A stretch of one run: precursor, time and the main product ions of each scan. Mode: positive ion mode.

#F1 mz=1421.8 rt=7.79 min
1189.9 / 100, 1289.7 / 81, 1089.8 / 52, 1077.8 / 39, 977.9 / 37
1291.0 / 25, 1190.8 / 22, 877.9 / 17, 1090.8 / 15, 1177.9 / 14
865.9 / 11, 1352.8 / 11, 979.0 / 9, 1078.9 / 9, 858.3 / 7
1169.8 / 6, 1421.6 / 6, 828.9 / 6, 878.9 / 6, 655.1 / 5
1065.9 / 5, 1308.4 / 4, 765.8 / 4, 1178.6 / 4, 980.3 / 4
1269.9 / 4, 1322.8 / 4, 1155.8 / 3

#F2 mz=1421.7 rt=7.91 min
1289.8 / 100, 1189.7 / 89, 1089.9 / 35, 1177.8 / 28, 978.2 / 26
1077.8 / 24, 1078.9 / 22, 1190.8 / 21, 1290.9 / 16, 1090.9 / 14
865.9 / 12, 845.5 / 12, 866.9 / 11, 965.9 / 7, 1269.7 / 6
1421.8 / 5, 957.6 / 5, 1066.9 / 5, 745.8 / 4, 1178.7 / 4
958.6 / 4, 542.8 / 3, 540.3 / 3, 1057.9 / 3, 1071.0 / 3
1270.6 / 3, 753.8 / 2, 1394.1 / 2

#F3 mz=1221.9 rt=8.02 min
1089.9 / 100, 989.9 / 32, 1221.8 / 16, 889.9 / 16, 977.8 / 16
1090.9 / 13, 877.9 / 11, 777.8 / 9, 879.0 / 8, 857.9 / 6
766.7 / 6, 990.9 / 4, 846.0 / 4, 866.3 / 4, 958.0 / 3
452.9 / 2, 758.0 / 2, 666.8 / 2, 776.1 / 2, 798.8 / 1
653.8 / 1, 746.9 / 1

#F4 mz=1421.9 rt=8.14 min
1189.9 / 100, 1289.8 / 99, 1089.8 / 56, 1290.8 / 38, 1077.9 / 36
1177.8 / 27, 1178.8 / 24, 1190.7 / 24, 978.0 / 18, 866.9 / 12
878.0 / 11, 856.0 / 8, 957.7 / 7, 766.0 / 7, 1070.8 / 7
675.2 / 7, 1421.9 / 6, 795.9 / 6, 965.8 / 5, 1079.9 / 5
734.0 / 5, 644.0 / 5, 542.7 / 4, 1269.9 / 4, 886.9 / 4
1090.6 / 4, 754.0 / 4, 1057.6 / 3

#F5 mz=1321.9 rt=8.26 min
1189.8 / 100, 1089.9 / 69, 1077.8 / 36, 989.9 / 36, 977.9 / 20
1190.8 / 20, 877.9 / 15, 1090.9 / 14, 978.8 / 10, 965.8 / 9
866.0 / 9, 554.1 / 5, 1078.8 / 5, 990.6 / 4, 878.9 / 4
1321.9 / 3, 1169.5 / 3, 898.9 / 3, 1209.6 / 3, 865.0 / 3
957.9 / 3, 867.1 / 2, 653.9 / 2, 970.1 / 2, 1189.0 / 2
765.9 / 2, 753.9 / 2, 1170.2 / 2

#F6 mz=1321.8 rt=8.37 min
1189.9 / 100, 989.9 / 47, 1090.0 / 36, 1077.8 / 24, 977.9 / 24
978.9 / 22, 1090.9 / 21, 1190.9 / 14, 765.9 / 12, 1089.3 / 12
878.0 / 10, 1321.9 / 9, 746.0 / 8, 878.9 / 7, 534.1 / 6
866.8 / 6, 1069.8 / 5, 1079.0 / 5, 774.7 / 4, 1000.0 / 4
632.4 / 3, 766.8 / 3, 957.9 / 3, 665.8 / 3, 858.9 / 2
1080.0 / 2, 565.9 / 2, 654.8 / 2

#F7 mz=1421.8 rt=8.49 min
1190.0 / 100, 1289.8 / 77, 1089.8 / 46, 977.8 / 21, 865.8 / 17
978.8 / 17, 1270.5 / 15, 1078.8 / 11, 868.0 / 11, 1177.8 / 10
1190.9 / 8, 1422.2 / 7, 1157.9 / 7, 1057.7 / 6, 1169.2 / 6
1077.7 / 6, 1178.9 / 6, 845.7 / 5, 1069.6 / 4, 733.9 / 4
513.4 / 4, 1290.9 / 4, 542.2 / 4, 877.9 / 3, 1221.2 / 3
787.9 / 3, 653.7 / 3, 766.0 / 2

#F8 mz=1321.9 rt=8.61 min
1189.9 / 100, 1089.9 / 50, 989.8 / 36, 877.8 / 31, 978.0 / 24
1077.7 / 20, 1190.8 / 15, 865.7 / 9, 957.8 / 7, 1089.2 / 7
854.6 / 6, 979.2 / 6, 787.1 / 4, 1322.1 / 4, 858.0 / 4
1090.8 / 4, 1088.0 / 4, 766.0 / 4, 991.1 / 3, 879.4 / 3
1117.2 / 3, 470.9 / 3, 666.9 / 3, 555.0 / 3, 542.8 / 3
1078.8 / 3, 878.7 / 2, 733.7 / 2

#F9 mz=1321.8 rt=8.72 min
1189.9 / 100, 1089.9 / 60, 989.9 / 36, 1190.9 / 29, 1077.8 / 24
977.9 / 21, 877.9 / 20, 865.9 / 8, 1091.1 / 7, 766.2 / 7
653.8 / 3, 1321.8 / 3, 979.0 / 3, 763.5 / 3, 1069.8 / 3
1078.9 / 3, 999.2 / 3, 1057.9 / 2, 757.9 / 2, 511.6 / 2
965.9 / 2, 877.1 / 2, 431.7 / 2, 1026.0 / 2, 546.0 / 1
553.8 / 1, 975.8 / 1, 977.3 / 1

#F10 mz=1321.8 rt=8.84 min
1189.9 / 100, 1089.9 / 73, 1190.9 / 31, 989.9 / 30, 878.0 / 30
977.9 / 20, 1077.9 / 19, 1090.9 / 17, 1078.9 / 13, 978.9 / 11
1189.3 / 9, 1069.8 / 7, 957.8 / 6, 666.0 / 5, 845.5 / 5
980.0 / 4, 977.0 / 4, 991.0 / 4, 756.1 / 3, 512.5 / 3
746.0 / 3, 754.7 / 3, 766.0 / 3, 969.8 / 3, 1108.0 / 3
760.7 / 3, 1321.8 / 2, 1301.7 / 2

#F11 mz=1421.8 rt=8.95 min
1189.9 / 100, 1289.8 / 91, 1077.9 / 47, 1089.9 / 44, 978.0 / 29
1190.9 / 26, 1078.9 / 22, 1290.8 / 20, 1177.9 / 17, 1069.6 / 11
877.8 / 10, 1178.7 / 10, 979.0 / 10, 1090.8 / 9, 866.6 / 8
965.8 / 6, 966.7 / 6, 1077.2 / 5, 1354.2 / 5, 778.8 / 5
1028.8 / 5, 1404.0 / 5, 1057.7 / 5, 845.8 / 4, 554.1 / 4
1174.9 / 3, 957.6 / 3, 903.6 / 3

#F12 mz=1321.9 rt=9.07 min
1189.9 / 100, 1089.9 / 39, 1190.9 / 26, 1077.8 / 23, 989.9 / 23
977.8 / 23, 1091.0 / 13, 990.9 / 12, 1321.9 / 8, 877.9 / 7
1078.9 / 7, 866.0 / 5, 978.8 / 5, 778.0 / 4, 655.2 / 4
966.9 / 3, 766.0 / 3, 965.6 / 3, 857.6 / 3, 969.8 / 3
1057.8 / 2, 878.8 / 2, 957.7 / 2, 665.9 / 2, 1080.1 / 2
1170.2 / 2, 854.8 / 2, 823.9 / 2

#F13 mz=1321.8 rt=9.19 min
1189.9 / 100, 1089.9 / 74, 977.9 / 29, 989.9 / 24, 1077.9 / 15
877.9 / 15, 1079.0 / 12, 879.2 / 11, 1322.0 / 8, 1190.8 / 7
866.7 / 7, 766.6 / 5, 990.9 / 4, 846.0 / 4, 978.9 / 4
1057.5 / 3, 1090.8 / 3, 856.1 / 3, 1207.6 / 3, 463.1 / 3
665.8 / 3, 633.8 / 2, 965.5 / 2, 980.1 / 2, 886.0 / 2
1209.0 / 2, 540.8 / 2, 865.9 / 2

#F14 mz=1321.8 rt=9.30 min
1189.8 / 100, 1089.8 / 61, 977.9 / 37, 1077.8 / 32, 877.9 / 30
1190.9 / 26, 989.9 / 20, 1090.8 / 20, 1321.7 / 18, 965.9 / 12
777.8 / 11, 1078.8 / 11, 878.9 / 8, 990.7 / 7, 745.8 / 6
957.9 / 6, 765.9 / 5, 866.8 / 5, 969.5 / 5, 966.8 / 3
634.2 / 3, 978.9 / 3, 1169.4 / 3, 1057.7 / 3, 654.0 / 3
542.8 / 2, 865.7 / 2, 550.1 / 2

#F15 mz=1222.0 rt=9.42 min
1089.9 / 100, 990.0 / 37, 890.0 / 29, 878.0 / 28, 978.0 / 27
980.0 / 17, 1091.0 / 16, 979.1 / 8, 890.9 / 7, 778.8 / 5
1222.0 / 5, 657.8 / 5, 464.9 / 4, 969.7 / 3, 990.9 / 3
665.7 / 3, 777.8 / 3, 970.3 / 3, 645.9 / 3, 766.0 / 2
845.7 / 2, 863.7 / 2, 442.1 / 2, 758.7 / 2, 865.9 / 2
756.0 / 2, 511.9 / 2, 368.8 / 2

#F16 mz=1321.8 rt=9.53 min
1189.8 / 100, 1089.9 / 75, 989.9 / 40, 977.9 / 32, 877.8 / 25
1077.8 / 22, 1190.8 / 19, 865.9 / 11, 1078.7 / 10, 1090.9 / 10
1321.9 / 10, 746.1 / 8, 979.0 / 7, 957.7 / 7, 1057.7 / 6
645.4 / 4, 878.6 / 4, 754.4 / 4, 658.0 / 4, 1069.8 / 4
654.8 / 4, 991.0 / 3, 989.3 / 3, 966.8 / 3, 1099.8 / 2
1075.6 / 2, 845.8 / 2, 1169.5 / 2

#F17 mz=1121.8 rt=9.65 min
990.0 / 100, 877.9 / 23, 790.0 / 15, 890.0 / 15, 777.9 / 7
878.8 / 7, 1121.7 / 5, 745.8 / 5, 969.9 / 4, 678.2 / 4
632.7 / 3, 897.9 / 3, 645.8 / 3, 616.8 / 2

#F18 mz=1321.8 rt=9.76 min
1189.8 / 100, 1089.9 / 81, 989.8 / 34, 1077.8 / 31, 1190.8 / 28
977.9 / 26, 1079.0 / 17, 990.9 / 16, 1091.0 / 14, 866.0 / 14
878.0 / 12, 1169.9 / 9, 879.1 / 9, 1055.9 / 6, 1321.4 / 5
752.7 / 5, 778.1 / 5, 866.9 / 4, 969.9 / 4, 1069.5 / 3
845.8 / 3, 1301.9 / 3, 666.0 / 3, 1000.0 / 3, 978.8 / 2
562.2 / 2, 880.1 / 2, 1107.8 / 2

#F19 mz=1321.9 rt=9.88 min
1189.9 / 100, 1089.9 / 56, 977.9 / 39, 989.9 / 36, 1190.9 / 19
1090.8 / 18, 1077.9 / 16, 1078.8 / 11, 877.9 / 11, 990.8 / 9
1169.9 / 7, 979.0 / 7, 1211.2 / 5, 779.0 / 5, 1321.8 / 5
965.4 / 5, 879.1 / 4, 542.9 / 3, 533.9 / 3, 957.5 / 3
966.2 / 2, 777.9 / 2, 823.9 / 2, 528.7 / 2, 766.0 / 2
866.3 / 2, 1201.2 / 2, 646.0 / 2

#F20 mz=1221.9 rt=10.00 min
1089.9 / 100, 989.9 / 32, 889.8 / 14, 1221.8 / 11, 977.9 / 10
857.8 / 10, 866.8 / 5, 645.9 / 5, 1108.1 / 5, 878.9 / 5
877.9 / 4, 978.7 / 3, 778.0 / 3, 1070.0 / 3, 870.0 / 2
584.9 / 2, 776.0 / 2, 666.7 / 2, 957.8 / 2, 1091.0 / 2
665.9 / 2, 765.1 / 2, 443.1 / 2, 566.9 / 2, 757.9 / 1
343.4 / 1

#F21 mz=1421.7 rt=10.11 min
1090.0 / 100, 1189.9 / 98, 1289.8 / 96, 977.9 / 44, 1190.8 / 32
1077.9 / 27, 1177.8 / 27, 1078.8 / 25, 1290.7 / 17, 1090.8 / 16
554.9 / 10, 978.8 / 10, 1149.2 / 9, 743.9 / 9, 1422.0 / 9
846.4 / 5, 1158.0 / 5, 765.9 / 5, 1075.6 / 4, 864.4 / 4
957.9 / 4, 1179.0 / 4, 1207.8 / 4, 966.8 / 3, 1352.8 / 3
867.0 / 3, 854.7 / 3, 1409.2 / 3

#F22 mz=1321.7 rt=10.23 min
1189.9 / 100, 1090.0 / 46, 977.9 / 32, 989.8 / 23, 1077.8 / 20
877.9 / 19, 1090.8 / 14, 1191.0 / 13, 979.0 / 6, 966.8 / 6
1069.9 / 5, 765.7 / 5, 857.7 / 4, 555.0 / 4, 975.6 / 3
965.9 / 3, 534.3 / 3, 1097.6 / 3, 754.9 / 3, 574.7 / 3
554.2 / 3, 778.0 / 3, 1078.7 / 2, 767.0 / 2, 866.6 / 2
635.3 / 2, 666.7 / 2, 968.0 / 2

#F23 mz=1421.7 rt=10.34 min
1289.9 / 100, 1189.9 / 62, 1089.8 / 46, 1077.9 / 43, 1290.8 / 24
1177.8 / 21, 977.8 / 19, 1190.9 / 16, 753.7 / 15, 1090.9 / 15
854.4 / 14, 979.1 / 12, 1421.9 / 9, 866.6 / 8, 1079.1 / 8
1057.9 / 8, 865.9 / 7, 1069.8 / 5, 754.8 / 5, 879.2 / 5
733.8 / 5, 1178.9 / 5, 766.9 / 4, 533.7 / 4, 846.9 / 4
672.9 / 4, 653.6 / 3, 1285.1 / 3

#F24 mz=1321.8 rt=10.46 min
1189.9 / 100, 1089.9 / 86, 989.9 / 43, 1077.7 / 35, 978.0 / 33
1190.9 / 22, 877.9 / 17, 765.9 / 15, 1322.0 / 14, 1091.0 / 13
1078.9 / 11, 777.9 / 8, 935.7 / 8, 833.7 / 8, 454.7 / 6
878.9 / 5, 1169.9 / 4, 1170.7 / 4, 637.7 / 4, 1069.7 / 4
966.1 / 4, 990.6 / 4, 746.1 / 4, 979.1 / 4, 734.2 / 3
866.9 / 3, 857.8 / 2, 678.1 / 2

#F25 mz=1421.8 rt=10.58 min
1289.9 / 100, 1189.8 / 96, 1077.8 / 26, 1089.9 / 23, 978.0 / 21
1190.8 / 13, 1177.8 / 12, 878.0 / 9, 1079.2 / 8, 1290.9 / 8
978.9 / 7, 1228.9 / 6, 1097.7 / 5, 1090.9 / 5, 865.8 / 5
1178.8 / 5, 855.0 / 4, 1214.5 / 3, 967.0 / 3, 520.3 / 3
878.8 / 3, 674.8 / 3, 966.0 / 2, 1262.8 / 2, 1285.1 / 2
765.8 / 1, 1107.9 / 1, 1381.2 / 1

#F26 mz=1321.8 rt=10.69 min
1189.9 / 100, 1089.8 / 43, 1077.9 / 34, 989.8 / 27, 878.0 / 26
977.9 / 23, 1190.8 / 20, 978.7 / 12, 991.1 / 11, 858.0 / 11
966.8 / 8, 766.0 / 5, 878.7 / 5, 566.0 / 5, 1079.1 / 4
869.9 / 4, 1091.1 / 4, 777.8 / 4, 746.1 / 4, 655.0 / 3
754.6 / 3, 766.9 / 3, 879.5 / 3, 865.9 / 3, 1321.7 / 2
1086.1 / 2, 887.7 / 2, 976.0 / 2

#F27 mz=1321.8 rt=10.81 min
1189.8 / 100, 1089.9 / 41, 989.9 / 33, 978.0 / 29, 1077.7 / 21
1190.9 / 17, 877.9 / 14, 1091.0 / 14, 1321.9 / 9, 1169.8 / 7
858.9 / 6, 758.1 / 5, 965.9 / 5, 979.0 / 5, 879.0 / 4
745.8 / 4, 1079.0 / 4, 966.8 / 4, 991.1 / 3, 1069.5 / 3
986.7 / 3, 766.3 / 3, 866.1 / 2, 654.7 / 2, 667.1 / 2
1107.8 / 2, 1025.6 / 2, 1276.0 / 2

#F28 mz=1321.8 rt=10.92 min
1189.9 / 100, 1089.9 / 45, 1078.0 / 32, 1190.9 / 28, 977.9 / 24
989.9 / 23, 1090.9 / 17, 878.0 / 13, 865.9 / 9, 1078.9 / 8
979.0 / 7, 763.9 / 6, 878.8 / 5, 1321.8 / 4, 666.7 / 4
966.8 / 4, 765.8 / 3, 753.0 / 3, 965.8 / 3, 990.9 / 3
652.7 / 3, 653.6 / 3, 655.7 / 3, 521.9 / 2, 754.8 / 2
767.0 / 2, 1058.0 / 2, 1228.7 / 2

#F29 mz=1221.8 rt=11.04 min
1089.8 / 100, 989.9 / 60, 890.0 / 31, 777.9 / 24, 977.8 / 14
877.8 / 11, 1221.9 / 9, 745.8 / 9, 865.9 / 8, 966.0 / 7
646.1 / 6, 957.9 / 6, 379.6 / 6, 553.7 / 5, 878.9 / 5
452.1 / 5, 454.2 / 5, 846.0 / 4, 442.0 / 4, 766.9 / 4
752.2 / 4, 652.3 / 4, 1069.7 / 3, 766.0 / 3, 654.3 / 3
666.9 / 3, 746.9 / 3, 858.0 / 2

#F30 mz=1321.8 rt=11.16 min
1189.9 / 100, 1089.9 / 63, 989.9 / 28, 1077.9 / 20, 1190.8 / 16
977.8 / 14, 877.8 / 11, 1321.8 / 8, 1069.8 / 6, 978.6 / 4
986.0 / 4, 767.2 / 4, 1078.9 / 4, 1090.9 / 3, 521.9 / 3
746.2 / 3, 570.9 / 3, 865.8 / 3, 990.8 / 2, 1294.3 / 2
1290.8 / 2, 1169.8 / 2, 554.0 / 2, 643.9 / 2, 1057.9 / 2
866.9 / 2, 1071.0 / 2, 652.7 / 1

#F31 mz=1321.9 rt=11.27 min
1189.9 / 100, 1089.9 / 69, 990.0 / 38, 1190.9 / 24, 977.9 / 24
1077.8 / 14, 1090.9 / 12, 877.9 / 11, 778.0 / 10, 1169.8 / 9
1079.0 / 8, 1321.8 / 8, 979.0 / 7, 878.9 / 6, 966.9 / 6
439.9 / 4, 867.1 / 4, 1057.8 / 4, 857.9 / 3, 1208.1 / 3
1271.2 / 3, 492.2 / 3, 765.8 / 3, 767.9 / 3, 990.8 / 3
567.7 / 2, 974.9 / 2, 745.7 / 2

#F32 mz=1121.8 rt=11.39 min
989.9 / 100, 877.8 / 17, 1122.2 / 11, 766.0 / 7, 658.1 / 7
778.1 / 6, 890.0 / 6, 678.6 / 5, 666.1 / 4, 878.8 / 4
766.9 / 3, 757.7 / 2, 857.7 / 2

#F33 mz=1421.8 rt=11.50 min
1289.8 / 100, 1189.9 / 90, 1089.8 / 72, 1077.8 / 28, 978.0 / 27
979.1 / 15, 1091.0 / 15, 1421.6 / 14, 1191.1 / 11, 1290.9 / 10
1178.7 / 10, 1189.2 / 8, 1176.3 / 7, 877.8 / 6, 965.9 / 5
1217.0 / 5, 1169.5 / 5, 866.8 / 4, 957.7 / 4, 865.9 / 4
1177.8 / 4, 753.8 / 4, 1065.9 / 3, 1284.9 / 3, 1078.8 / 3
654.8 / 3, 633.5 / 3, 1057.8 / 3

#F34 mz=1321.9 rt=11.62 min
1189.9 / 100, 1089.9 / 44, 989.9 / 32, 1190.9 / 28, 977.9 / 25
878.0 / 15, 991.0 / 8, 978.8 / 8, 1077.7 / 8, 857.9 / 7
966.0 / 5, 1079.0 / 5, 1090.8 / 5, 1321.9 / 5, 1075.9 / 4
1085.7 / 3, 1097.9 / 3, 1170.0 / 3, 878.8 / 3, 655.2 / 2
766.0 / 2, 865.9 / 2, 646.0 / 2, 542.1 / 2, 946.0 / 1
1058.8 / 1, 683.0 / 1, 845.9 / 1

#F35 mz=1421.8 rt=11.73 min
1189.8 / 100, 1289.9 / 98, 1089.9 / 35, 977.9 / 17, 1077.8 / 17
1290.8 / 17, 1177.9 / 16, 1190.8 / 16, 1090.6 / 14, 1169.8 / 14
1057.7 / 12, 966.0 / 9, 753.8 / 9, 846.9 / 8, 945.9 / 7
1179.0 / 7, 1079.0 / 7, 865.8 / 7, 1421.7 / 6, 878.1 / 6
428.9 / 5, 979.2 / 5, 858.9 / 5, 762.0 / 4, 767.2 / 3
1069.8 / 3, 1201.3 / 3, 1286.0 / 3

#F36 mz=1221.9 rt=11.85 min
1089.8 / 100, 990.1 / 48, 977.9 / 38, 878.0 / 25, 1221.7 / 21
889.7 / 12, 1091.2 / 9, 745.7 / 5, 554.0 / 5, 765.8 / 4
866.0 / 4, 878.6 / 3, 978.8 / 3, 758.1 / 3, 443.5 / 3
678.1 / 2, 957.9 / 2, 856.0 / 2, 777.8 / 2, 1109.2 / 2
857.9 / 2, 1069.8 / 2, 1070.8 / 1, 890.8 / 1, 744.1 / 1

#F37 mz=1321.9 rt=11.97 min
1089.9 / 100, 1189.8 / 99, 989.8 / 36, 977.9 / 35, 1077.8 / 35
877.9 / 16, 1190.9 / 15, 978.8 / 14, 766.7 / 8, 654.0 / 8
443.3 / 6, 765.9 / 6, 777.9 / 6, 866.0 / 5, 1065.7 / 5
1322.0 / 5, 938.1 / 5, 1079.0 / 5, 1091.1 / 5, 867.1 / 5
754.2 / 4, 1207.7 / 4, 551.6 / 3, 554.7 / 3, 765.0 / 3
980.0 / 3, 858.2 / 3, 879.8 / 2

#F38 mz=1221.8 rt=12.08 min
1089.9 / 100, 989.9 / 44, 977.8 / 18, 870.0 / 10, 877.8 / 8
767.1 / 8, 658.0 / 8, 1222.1 / 7, 890.0 / 7, 878.8 / 6
665.7 / 6, 778.8 / 6, 678.1 / 5, 778.1 / 5, 532.0 / 5
766.1 / 4, 343.0 / 4, 991.0 / 3, 475.1 / 3, 1090.6 / 3
756.0 / 3, 1107.7 / 3, 753.9 / 3, 966.2 / 3, 667.1 / 2
865.8 / 2, 1089.3 / 2, 453.1 / 2

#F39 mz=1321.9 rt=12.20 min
1189.9 / 100, 1089.9 / 76, 989.9 / 31, 977.9 / 24, 1190.9 / 24
766.0 / 21, 1091.0 / 19, 1077.9 / 15, 1321.8 / 14, 877.8 / 14
1057.9 / 12, 957.8 / 9, 866.8 / 8, 857.8 / 8, 865.9 / 8
978.8 / 7, 766.8 / 5, 657.9 / 5, 777.9 / 3, 1277.8 / 3
534.0 / 3, 845.8 / 3, 561.6 / 2, 571.9 / 2, 635.0 / 2
1169.8 / 2, 663.6 / 2, 662.7 / 2

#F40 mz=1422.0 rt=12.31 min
1289.8 / 100, 1089.8 / 85, 1189.9 / 63, 1077.9 / 36, 977.9 / 26
1190.7 / 24, 1290.7 / 21, 1178.0 / 14, 1091.0 / 12, 878.0 / 9
979.2 / 7, 957.9 / 7, 1421.8 / 7, 1078.9 / 6, 976.1 / 6
532.3 / 5, 866.8 / 5, 845.9 / 4, 542.1 / 4, 1058.0 / 3
916.7 / 3, 534.0 / 3, 1308.9 / 3, 764.0 / 3, 520.3 / 3
1179.8 / 3, 1065.9 / 3, 863.8 / 3

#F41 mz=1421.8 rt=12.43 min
1289.8 / 100, 1189.9 / 56, 1089.9 / 40, 1077.8 / 34, 1190.9 / 20
1177.9 / 14, 1290.8 / 13, 977.8 / 10, 1078.9 / 9, 1208.0 / 8
957.7 / 7, 866.0 / 5, 1377.9 / 5, 755.0 / 5, 866.7 / 5
591.7 / 5, 743.4 / 5, 966.0 / 4, 1178.7 / 4, 1421.9 / 3
1270.4 / 3, 955.6 / 3, 654.1 / 2, 753.6 / 2, 766.7 / 2
857.6 / 2, 1285.2 / 2, 877.9 / 2

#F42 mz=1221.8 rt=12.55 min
1089.9 / 100, 989.9 / 61, 1090.7 / 29, 977.9 / 27, 877.9 / 23
889.8 / 22, 837.6 / 11, 1069.9 / 11, 978.8 / 11, 866.1 / 10
878.7 / 9, 745.8 / 9, 777.9 / 8, 866.9 / 8, 957.7 / 8
553.9 / 4, 677.6 / 4, 1007.8 / 3, 450.7 / 3, 1221.9 / 3
990.8 / 2, 774.7 / 2, 766.8 / 2, 554.9 / 2, 775.7 / 2
970.1 / 2, 1201.6 / 1, 965.8 / 1

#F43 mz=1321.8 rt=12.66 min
1189.8 / 100, 1089.9 / 41, 989.9 / 37, 1077.9 / 25, 878.1 / 22
977.9 / 21, 1190.9 / 17, 1078.8 / 10, 1091.0 / 10, 1321.6 / 9
765.8 / 8, 965.8 / 8, 865.8 / 7, 978.9 / 6, 979.7 / 4
981.1 / 4, 957.9 / 4, 1079.8 / 4, 938.0 / 3, 735.2 / 3
513.9 / 3, 878.9 / 3, 857.6 / 3, 875.2 / 2, 1170.8 / 2
1170.1 / 2, 1185.0 / 2, 786.8 / 2

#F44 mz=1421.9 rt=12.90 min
1189.9 / 100, 1289.7 / 93, 1089.8 / 53, 1177.9 / 46, 977.8 / 45
1078.9 / 31, 1077.8 / 30, 865.9 / 21, 1090.8 / 20, 1421.8 / 20
1290.8 / 16, 766.0 / 13, 555.0 / 11, 1191.0 / 10, 855.6 / 7
1169.7 / 7, 1149.3 / 7, 979.0 / 6, 945.9 / 5, 1307.9 / 5
966.0 / 5, 542.7 / 4, 1178.7 / 4, 442.0 / 4, 1343.5 / 4
1402.0 / 4, 878.0 / 3, 753.8 / 3

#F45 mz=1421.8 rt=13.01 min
1289.8 / 100, 977.9 / 97, 1189.9 / 97, 1090.0 / 56, 1190.9 / 37
965.8 / 31, 1290.9 / 29, 1077.8 / 27, 878.1 / 19, 654.4 / 18
1177.8 / 13, 1078.8 / 13, 979.2 / 11, 1091.2 / 11, 1178.9 / 10
865.8 / 8, 754.7 / 7, 1401.7 / 7, 845.7 / 6, 666.9 / 5
631.9 / 5, 643.9 / 5, 1421.8 / 4, 745.7 / 4, 1269.9 / 3
1157.5 / 3, 979.9 / 3, 633.0 / 3

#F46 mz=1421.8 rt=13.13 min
1189.8 / 100, 1289.8 / 92, 1089.9 / 42, 977.9 / 34, 1077.9 / 26
1177.6 / 20, 1290.7 / 18, 1090.9 / 15, 1190.6 / 10, 1178.3 / 10
1285.5 / 9, 866.0 / 8, 521.0 / 7, 1307.8 / 7, 1078.9 / 7
1065.8 / 7, 1271.1 / 6, 655.1 / 6, 979.3 / 5, 975.8 / 5
947.0 / 5, 878.6 / 4, 766.0 / 4, 1353.4 / 4, 777.5 / 4
877.8 / 3, 1057.8 / 3, 866.9 / 3

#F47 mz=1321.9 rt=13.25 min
1189.8 / 100, 1089.8 / 87, 977.8 / 43, 989.8 / 31, 1190.8 / 31
1090.8 / 26, 965.8 / 22, 1321.8 / 19, 1077.9 / 17, 978.8 / 13
877.8 / 13, 991.0 / 12, 765.8 / 8, 554.0 / 8, 866.9 / 7
1207.6 / 6, 1169.9 / 6, 878.7 / 6, 1078.9 / 6, 767.0 / 5
874.0 / 5, 666.1 / 5, 975.8 / 4, 745.7 / 4, 633.7 / 3
654.8 / 3, 858.1 / 3, 763.1 / 3

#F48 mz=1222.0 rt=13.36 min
1089.9 / 100, 990.0 / 29, 978.0 / 25, 890.1 / 24, 877.9 / 19
1090.8 / 17, 865.9 / 7, 807.5 / 7, 978.7 / 7, 778.1 / 5
867.0 / 4, 757.6 / 4, 858.9 / 4, 421.8 / 3, 958.9 / 3
969.9 / 2, 532.7 / 2, 657.8 / 2, 979.9 / 2, 990.7 / 1
890.9 / 1, 879.1 / 1, 926.1 / 1

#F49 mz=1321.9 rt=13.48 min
1189.8 / 100, 1089.9 / 53, 990.0 / 35, 1190.9 / 31, 877.9 / 14
1090.9 / 13, 978.2 / 10, 977.6 / 9, 1077.6 / 7, 865.9 / 6
866.8 / 5, 991.0 / 4, 1169.8 / 4, 979.0 / 4, 666.6 / 3
878.8 / 3, 1321.7 / 3, 965.7 / 3, 770.7 / 2, 1071.2 / 2
1057.7 / 2, 654.9 / 2, 1301.8 / 2, 967.0 / 1, 778.2 / 1
653.9 / 1, 1209.7 / 1, 1078.8 / 1

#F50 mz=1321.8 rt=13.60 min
1189.8 / 100, 1089.9 / 59, 989.9 / 36, 877.9 / 31, 1077.8 / 26
977.9 / 23, 1190.8 / 23, 957.7 / 14, 1322.0 / 14, 1090.9 / 14
1078.7 / 12, 979.1 / 10, 857.6 / 8, 958.8 / 8, 990.7 / 8
666.0 / 7, 879.2 / 6, 766.0 / 6, 755.2 / 6, 764.9 / 6
866.9 / 5, 777.7 / 5, 966.8 / 5, 1169.8 / 5, 761.0 / 4
845.8 / 4, 859.0 / 4, 554.9 / 3

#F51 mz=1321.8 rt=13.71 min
1190.0 / 100, 1089.8 / 51, 989.9 / 44, 1090.9 / 19, 978.9 / 18
977.9 / 16, 1078.0 / 16, 678.0 / 13, 1321.8 / 11, 878.0 / 11
1190.9 / 9, 865.9 / 9, 651.9 / 7, 745.8 / 6, 965.8 / 6
753.9 / 5, 1170.0 / 5, 991.0 / 4, 945.7 / 4, 655.1 / 4
878.7 / 3, 545.0 / 2, 854.0 / 2, 1082.7 / 2, 533.0 / 2
653.8 / 2, 866.9 / 2, 967.4 / 2

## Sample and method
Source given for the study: six distinct collections of cyanobacteria
Instrument: LCQ Classic
Preparation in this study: Cyanobacterial extracts fractionated into nine fractions by polarity; LC-MS/MS on an LCQ Classic.
Fraction: C
Data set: Molecular networking as a dereplication strategy-Figure 3
